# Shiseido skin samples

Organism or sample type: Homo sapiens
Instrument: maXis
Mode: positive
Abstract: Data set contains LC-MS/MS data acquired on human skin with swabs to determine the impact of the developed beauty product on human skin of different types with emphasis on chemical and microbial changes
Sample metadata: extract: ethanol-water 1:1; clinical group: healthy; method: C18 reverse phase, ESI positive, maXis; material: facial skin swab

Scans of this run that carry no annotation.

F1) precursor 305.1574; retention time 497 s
236.9068 ... 7
238.8937 ... 8
247.8727 ... 7
259.7610 ... 4
286.8183 ... 2
303.2644 ... 9
305.1549 ... 100

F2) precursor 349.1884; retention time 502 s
278.9194 ... 26
292.8690 ... 12
300.8877 ... 9
331.8829 ... 18
334.1417 ... 6
349.1837 ... 100

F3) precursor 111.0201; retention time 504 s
97.0084 ... 100

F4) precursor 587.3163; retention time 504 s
184.8908 ... 12
297.2736 ... 19
384.8312 ... 16
403.7459 ... 15
406.8051 ... 18
415.2633 ... 20
467.3626 ... 17
472.9294 ... 14
492.7815 ... 13
499.7952 ... 16
506.8083 ... 17
520.6949 ... 17
541.4938 ... 18
548.7487 ... 10
555.3929 ... 22
567.4291 ... 9
585.4324 ... 34
587.3204 ... 100

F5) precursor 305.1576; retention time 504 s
90.9754 ... 18
158.9609 ... 1
203.8093 ... 2
238.9113 ... 7
245.0586 ... 6
287.2425 ... 6
287.8569 ... 5
305.1562 ... 100

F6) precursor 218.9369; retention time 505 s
90.9829 ... 4
135.9343 ... 30
200.9249 ... 100
218.9369 ... 75

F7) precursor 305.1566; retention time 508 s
91.0527 ... 19
169.0589 ... 25
255.9095 ... 15
305.1597 ... 100

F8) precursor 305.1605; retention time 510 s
147.0942 ... 3
163.9044 ... 11
187.8896 ... 8
236.1598 ... 4
278.7737 ... 2
303.1430 ... 8
305.1565 ... 100

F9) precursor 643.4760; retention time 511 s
227.1207 ... 4
283.2565 ... 4
304.8543 ... 9
309.2777 ... 6
318.2677 ... 10
324.8647 ... 8
336.9436 ... 5
432.7709 ... 7
468.3741 ... 6
500.3668 ... 4
525.2386 ... 6
559.7656 ... 7
560.7787 ... 9
600.7726 ... 4
618.7726 ... 3
631.1703 ... 12
641.4895 ... 14
643.4742 ... 100

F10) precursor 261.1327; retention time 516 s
196.1303 ... 13
207.1619 ... 2
237.8901 ... 6
261.1305 ... 100

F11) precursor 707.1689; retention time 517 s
228.0224 ... 17
297.0786 ... 9
366.7958 ... 9
452.7731 ... 7
460.8348 ... 18
474.2927 ... 7
522.7614 ... 10
539.3232 ... 9
594.7817 ... 13
597.7781 ... 8
618.9542 ... 9
640.7007 ... 9
644.7682 ... 14
660.6665 ... 10
690.5720 ... 10
701.4939 ... 11
704.9692 ... 11
707.1717 ... 100

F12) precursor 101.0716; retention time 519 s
101.0704 ... 100

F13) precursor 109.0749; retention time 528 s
77.2966 ... 4
88.2066 ... 4
99.5107 ... 27
109.0766 ... 100

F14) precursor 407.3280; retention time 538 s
200.8586 ... 11
245.2658 ... 3
291.1462 ... 3
325.1564 ... 13
333.1260 ... 2
407.3314 ... 100

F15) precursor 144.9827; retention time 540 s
103.9572 ... 27
121.9672 ... 100
144.9797 ... 78

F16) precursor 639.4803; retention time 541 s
233.0799 ... 10
322.8615 ... 9
358.8721 ... 8
387.8284 ... 10
429.3143 ... 57
471.3285 ... 52
472.3522 ... 17
473.3393 ... 8
474.3568 ... 8
506.7421 ... 11
523.3923 ... 8
558.3573 ... 11
607.4368 ... 8
629.4148 ... 12
637.4364 ... 12
637.5100 ... 9
637.7471 ... 12
639.4841 ... 100

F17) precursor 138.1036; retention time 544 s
97.0379 ... 19
97.0671 ... 21
111.1018 ... 21
129.1230 ... 5
138.0999 ... 100

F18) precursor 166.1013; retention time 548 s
124.0861 ... 34
125.0793 ... 100
149.0796 ... 95

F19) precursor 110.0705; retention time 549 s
90.0538 ... 3
110.0705 ... 100

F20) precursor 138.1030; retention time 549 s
137.0731 ... 35
137.1084 ... 100
138.0524 ... 21
138.0999 ... 36

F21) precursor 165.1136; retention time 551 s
125.0813 ... 100
149.7625 ... 9

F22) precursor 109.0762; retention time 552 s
108.0788 ... 41
109.0789 ... 100

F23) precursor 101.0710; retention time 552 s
100.0898 ... 14
101.0720 ... 100
101.0985 ... 5
101.2634 ... 5
101.4265 ... 4

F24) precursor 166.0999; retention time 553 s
124.0882 ... 65
148.0959 ... 15
149.0822 ... 19
153.0355 ... 6
166.0995 ... 100

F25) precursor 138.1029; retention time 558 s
88.9193 ... 6
138.1020 ... 100

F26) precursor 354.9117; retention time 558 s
80.9470 ... 7
104.0769 ... 37
200.9280 ... 10
222.9061 ... 91
222.9441 ... 32
226.9473 ... 38
240.2192 ... 22
240.9189 ... 100
265.0320 ... 15
308.8011 ... 23
308.9164 ... 66
320.8746 ... 23
320.9041 ... 29
338.8104 ... 32

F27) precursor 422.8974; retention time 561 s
222.9065 ... 13
240.9166 ... 100
262.9002 ... 15
284.8129 ... 17
284.9156 ... 19
296.9872 ... 18
302.8616 ... 15
308.9116 ... 33
330.8894 ... 21
342.8564 ... 12
348.9041 ... 17
360.8524 ... 28
376.8921 ... 33
377.8992 ... 15
378.8035 ... 12
404.9747 ... 16
421.1894 ... 10
421.2368 ... 22

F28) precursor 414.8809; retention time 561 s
107.9657 ... 30
240.9232 ... 12
245.0031 ... 13
262.9023 ... 25
278.8919 ... 34
300.8875 ... 100
301.8772 ... 29
302.9924 ... 27
305.8557 ... 36
308.9766 ... 22
322.8683 ... 23
338.8693 ... 26
346.9012 ... 34
349.1678 ... 54
354.9821 ... 38
368.8687 ... 21
378.1716 ... 33
413.2266 ... 16

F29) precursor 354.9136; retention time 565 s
80.9597 ... 23
175.0845 ... 31
182.9619 ... 19
216.9190 ... 20
219.0602 ... 29
222.9122 ... 33
240.9202 ... 100
244.8917 ... 20
277.1755 ... 14
278.9061 ... 21
283.1342 ... 23
308.0953 ... 6
308.9008 ... 64
336.0147 ... 10
338.8355 ... 20
353.1030 ... 17
353.1792 ... 20
353.3574 ... 18

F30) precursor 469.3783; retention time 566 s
128.0101 ... 5
179.8316 ... 5
226.9538 ... 28
233.1273 ... 23
245.8523 ... 21
262.8641 ... 23
272.9774 ... 19
310.9835 ... 17
354.9846 ... 16
356.8191 ... 15
361.8799 ... 20
378.7831 ... 9
402.0297 ... 14
403.8409 ... 14
423.7982 ... 14
466.9968 ... 17
469.3730 ... 100

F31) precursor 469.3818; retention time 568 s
184.8917 ... 9
213.9461 ... 14
217.1109 ... 3
240.8856 ... 12
240.9262 ... 10
276.8992 ... 6
287.1794 ... 11
287.2015 ... 13
312.8399 ... 14
340.8344 ... 2
360.8547 ... 6
362.8082 ... 11
416.7798 ... 14
422.7967 ... 13
440.7937 ... 8
453.4294 ... 9
467.3707 ... 9
469.3783 ... 100

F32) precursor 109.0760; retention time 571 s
81.8207 ... 3
109.0765 ... 100

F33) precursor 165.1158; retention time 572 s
107.0613 ... 43
124.0865 ... 100
125.0979 ... 38
141.0660 ... 40
148.0862 ... 48

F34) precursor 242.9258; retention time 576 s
90.9837 ... 64
150.9728 ... 47
175.0405 ... 100

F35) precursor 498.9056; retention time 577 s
90.9727 ... 10
158.9648 ... 13
174.9646 ... 19
226.9513 ... 19
295.9391 ... 18
322.8632 ... 100
322.9127 ... 20
323.8661 ... 9
390.8320 ... 32
431.0222 ... 7
436.8628 ... 24

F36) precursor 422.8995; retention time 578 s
101.0556 ... 22
128.9520 ... 33
148.9806 ... 32
158.9692 ... 22
218.9180 ... 24
240.9153 ... 100
241.9300 ... 20
280.9095 ... 27
282.8768 ... 19
286.9959 ... 19
308.9098 ... 47
342.8532 ... 44
348.9091 ... 25
353.7884 ... 22
360.8495 ... 30
376.8941 ... 27
406.0854 ... 21
421.3412 ... 20

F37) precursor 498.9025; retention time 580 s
223.0019 ... 19
226.9495 ... 100
228.9566 ... 16
245.1719 ... 5
268.1245 ... 15
282.8783 ... 13
300.8826 ... 8
322.8678 ... 23
354.9088 ... 23
358.2238 ... 13
358.8071 ... 11
362.9531 ... 21
368.8707 ... 18
390.8515 ... 23
391.8576 ... 10
420.7874 ... 7
496.3589 ... 11
497.0188 ... 18

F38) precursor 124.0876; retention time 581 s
123.0625 ... 1
123.0900 ... 14
123.9614 ... 4
124.0377 ... 4
124.0870 ... 100
124.1380 ... 1

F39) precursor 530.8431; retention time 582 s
90.9754 ... 24
158.9695 ... 25
226.9513 ... 100
227.9563 ... 13
258.0029 ... 22
268.9574 ... 19
294.9359 ... 21
296.0123 ... 13
335.1414 ... 22
372.8951 ... 18
380.8336 ... 35
394.9896 ... 37
418.8222 ... 13
431.7911 ... 13
444.9544 ... 23
463.3975 ... 16
468.8711 ... 12
488.8018 ... 15

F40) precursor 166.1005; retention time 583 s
94.0649 ... 25
124.0821 ... 19
166.1018 ... 100

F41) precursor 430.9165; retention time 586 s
90.9911 ... 9
158.9662 ... 17
226.9509 ... 100
226.9891 ... 11
242.0552 ... 9
292.9612 ... 9
300.8962 ... 6
313.2350 ... 10
362.9301 ... 8
362.9997 ... 7
428.3541 ... 10
429.3094 ... 15

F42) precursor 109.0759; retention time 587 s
95.5504 ... 13
109.0766 ... 100

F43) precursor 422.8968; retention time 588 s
218.9589 ... 39
222.9072 ... 42
240.9179 ... 100
242.8480 ... 16
251.0229 ... 33
280.9208 ... 24
291.8916 ... 18
308.9093 ... 37
342.8398 ... 14
360.3012 ... 20
360.8461 ... 20
376.8857 ... 35
408.6539 ... 5
420.8212 ... 24
421.2585 ... 26

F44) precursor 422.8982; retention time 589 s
184.8907 ... 19
217.9365 ... 15
218.9241 ... 40
222.9109 ... 50
226.9523 ... 36
240.9272 ... 75
242.9217 ... 22
263.8969 ... 24
294.8758 ... 24
308.9071 ... 100
330.8991 ... 28
342.8371 ... 27
357.1522 ... 18
362.0898 ... 15
376.8997 ... 19
377.8946 ... 21
378.2269 ... 32
378.8613 ... 20

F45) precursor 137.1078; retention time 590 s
110.1027 ... 100

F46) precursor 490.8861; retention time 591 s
158.9699 ... 35
222.9079 ... 39
240.9174 ... 100
241.9193 ... 43
244.8895 ... 36
280.9018 ... 25
286.8811 ... 20
308.9006 ... 48
310.9013 ... 31
312.8688 ... 24
330.8824 ... 19
360.8073 ... 23
362.8251 ... 19
377.8949 ... 26
400.8806 ... 21
462.7808 ... 19
488.3311 ... 24
489.3364 ... 24

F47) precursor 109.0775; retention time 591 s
108.0705 ... 8
109.0753 ... 100

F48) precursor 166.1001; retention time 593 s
84.0499 ... 13
124.0745 ... 25
124.0932 ... 20
125.1119 ... 13
147.9277 ... 19
166.0992 ... 100

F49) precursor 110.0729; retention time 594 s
94.0477 ... 14
110.0696 ... 100

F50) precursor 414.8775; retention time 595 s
140.9727 ... 23
222.9170 ... 25
226.9498 ... 21
240.9154 ... 41
278.9053 ... 24
280.8991 ... 17
282.8738 ... 16
298.8705 ... 19
300.8876 ... 100
322.8682 ... 27
338.8621 ... 15
360.8564 ... 18
368.8622 ... 27
371.2441 ... 16
386.8778 ... 27
398.8399 ... 18
413.2243 ... 24
413.2737 ... 15

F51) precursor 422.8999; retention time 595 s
90.9774 ... 17
200.9239 ... 13
215.2486 ... 14
222.9070 ... 52
223.9067 ... 18
240.9214 ... 68
300.8877 ... 13
308.9058 ... 96
330.8775 ... 20
331.8895 ... 13
338.8696 ... 22
360.8509 ... 100
376.8270 ... 14
376.8903 ... 31
378.8650 ... 24
378.8998 ... 15
379.8606 ... 18
421.1724 ... 25

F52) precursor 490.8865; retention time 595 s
222.9125 ... 25
240.9157 ... 100
262.9005 ... 27
280.9086 ... 33
308.9049 ... 45
332.8951 ... 25
342.8395 ... 42
348.9000 ... 31
360.8594 ... 58
376.8751 ... 28
377.9027 ... 31
382.8353 ... 69
400.8445 ... 80
418.8581 ... 24
429.8505 ... 26
444.8755 ... 30
445.8832 ... 28
446.8453 ... 32

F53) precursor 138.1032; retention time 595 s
137.0729 ... 24
137.1086 ... 100
138.0972 ... 84
138.1300 ... 36

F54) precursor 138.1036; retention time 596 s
97.0741 ... 17
138.1033 ... 100

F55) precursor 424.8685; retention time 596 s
184.8933 ... 22
218.9175 ... 16
222.9093 ... 31
240.9204 ... 43
241.9213 ... 33
242.9204 ... 16
262.8952 ... 18
280.9186 ... 20
308.9049 ... 28
309.8975 ... 21
320.8299 ... 18
320.8517 ... 18
330.8916 ... 15
338.8765 ... 14
356.8783 ... 15
360.8528 ... 100
376.8953 ... 22
378.8829 ... 16

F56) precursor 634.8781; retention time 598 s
250.9311 ... 100
408.4098 ... 82
433.9844 ... 43
506.2933 ... 46
522.3943 ... 65
542.7461 ... 50
545.2881 ... 40
552.2367 ... 51
560.3800 ... 48
568.4058 ... 49
569.4692 ... 44
579.2516 ... 43
580.4281 ... 40
581.0198 ... 45
585.8171 ... 70
586.7321 ... 45
587.2781 ... 62
600.7267 ... 48

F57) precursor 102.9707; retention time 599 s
79.0186 ... 12
84.9597 ... 100
88.0235 ... 48
90.0181 ... 9
97.0287 ... 31
102.9701 ... 29

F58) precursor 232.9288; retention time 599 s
84.9601 ... 39
140.9172 ... 42
176.9342 ... 33
183.9490 ... 52
188.9731 ... 29
191.9376 ... 48
197.9478 ... 36
203.9525 ... 49
209.9483 ... 48
210.9192 ... 100
212.9412 ... 48
215.1030 ... 40
218.8904 ... 52
219.9558 ... 57
222.9490 ... 49
227.9676 ... 37
228.9280 ... 49
228.9600 ... 42

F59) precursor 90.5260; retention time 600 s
74.9999 ... 8
77.9990 ... 6
79.0190 ... 27
88.0226 ... 100

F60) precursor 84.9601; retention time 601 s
84.9605 ... 100
85.0727 ... 22
